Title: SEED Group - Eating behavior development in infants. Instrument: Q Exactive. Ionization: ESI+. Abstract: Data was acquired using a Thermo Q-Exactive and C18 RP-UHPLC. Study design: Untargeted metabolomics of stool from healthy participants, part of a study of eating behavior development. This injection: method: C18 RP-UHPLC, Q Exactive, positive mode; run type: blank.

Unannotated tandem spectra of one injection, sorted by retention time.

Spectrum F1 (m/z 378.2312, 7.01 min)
n	ProductMz	I(rel)
1	355.2155	999
2	337.2040	499
3	373.2250	155
4	356.2193	122
5	227.2010	108
6	308.9058	61
7	290.8965	56
8	338.2090	50
9	378.2279	34
10	228.2034	26

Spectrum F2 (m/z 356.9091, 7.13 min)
n	ProductMz	I(rel)
1	90.9765	999
2	220.9345	574
3	288.9211	196
4	320.8595	82
5	338.8698	22

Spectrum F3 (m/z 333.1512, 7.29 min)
n	ProductMz	I(rel)
1	333.1513	999
2	227.2007	194
3	135.0025	153
4	286.8594	38
5	264.9597	37
6	149.0607	37
7	129.8487	29
8	307.2340	28
9	135.0122	28
10	92.9381	27

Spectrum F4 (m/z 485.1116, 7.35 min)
n	ProductMz	I(rel)
1	485.1108	999
2	333.8795	152
3	205.9764	137
4	206.0717	133
5	194.9060	128

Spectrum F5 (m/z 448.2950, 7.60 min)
n	ProductMz	I(rel)
1	448.2953	999
2	299.2322	584
3	402.8504	90
4	255.2320	70
5	151.1906	51

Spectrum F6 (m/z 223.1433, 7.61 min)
n	ProductMz	I(rel)
1	155.9746	999
2	200.9721	682
3	177.9562	637
4	156.9824	348
5	137.9638	183
6	113.9634	181
7	174.9931	155
8	159.9689	146
9	141.9585	127
10	223.1431	126

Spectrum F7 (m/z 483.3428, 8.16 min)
n	ProductMz	I(rel)
1	483.3445	999
2	227.2014	492
3	184.8886	209
4	228.2060	85
5	264.0046	60
6	392.2235	58
7	461.2679	58
8	122.8706	56
9	267.0509	54
10	125.9491	47

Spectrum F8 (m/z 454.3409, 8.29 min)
n	ProductMz	I(rel)
1	454.3419	999
2	199.1694	118
3	171.1377	94
4	322.8698	73
5	428.0196	56
6	250.8815	56
7	127.1629	51
8	61.0733	43
9	65.0784	42
10	65.9627	39

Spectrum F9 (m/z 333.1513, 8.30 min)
n	ProductMz	I(rel)
1	333.1522	999
2	227.2003	178
3	129.9876	155
4	309.8755	48
5	90.9767	41
6	286.8600	39
7	291.8672	38
8	256.7708	30
9	93.0528	22

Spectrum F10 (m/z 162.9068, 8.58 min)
n	ProductMz	I(rel)
1	163.1230	999
2	162.0554	346
3	163.0982	335
4	162.0913	318
5	163.0864	161
6	162.1024	83

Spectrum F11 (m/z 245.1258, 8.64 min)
n	ProductMz	I(rel)
1	162.9072	999
2	245.1268	549
3	163.9064	198
4	184.8888	100
5	86.0967	98
6	112.0750	62
7	100.0752	58
8	153.0734	48

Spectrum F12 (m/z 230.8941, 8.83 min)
n	ProductMz	I(rel)
1	184.8887	999
2	185.8890	64
3	148.0872	55
4	75.0442	44
5	212.1278	38
6	90.9767	36
7	164.8422	33
8	161.1176	30
9	78.9003	27
10	131.1060	27

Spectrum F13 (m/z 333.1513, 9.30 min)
n	ProductMz	I(rel)
1	333.1518	999
2	129.9875	964
3	90.9764	233
4	62.9820	215
5	265.9626	54
6	197.9747	49
7	256.2038	36
8	99.0181	35
9	189.0943	30
10	56.0445	30

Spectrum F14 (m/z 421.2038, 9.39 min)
n	ProductMz	I(rel)
1	421.2003	999
2	146.9816	215
3	80.9479	109
4	90.9766	80
5	227.2008	70
6	202.0083	51

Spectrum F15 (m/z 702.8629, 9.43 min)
n	ProductMz	I(rel)
1	226.9516	999
2	158.9643	586
3	90.9767	531
4	362.9253	76
5	591.6709	65
6	377.8629	56
7	306.7388	51
8	93.1132	50
9	104.0245	43
10	82.0993	42
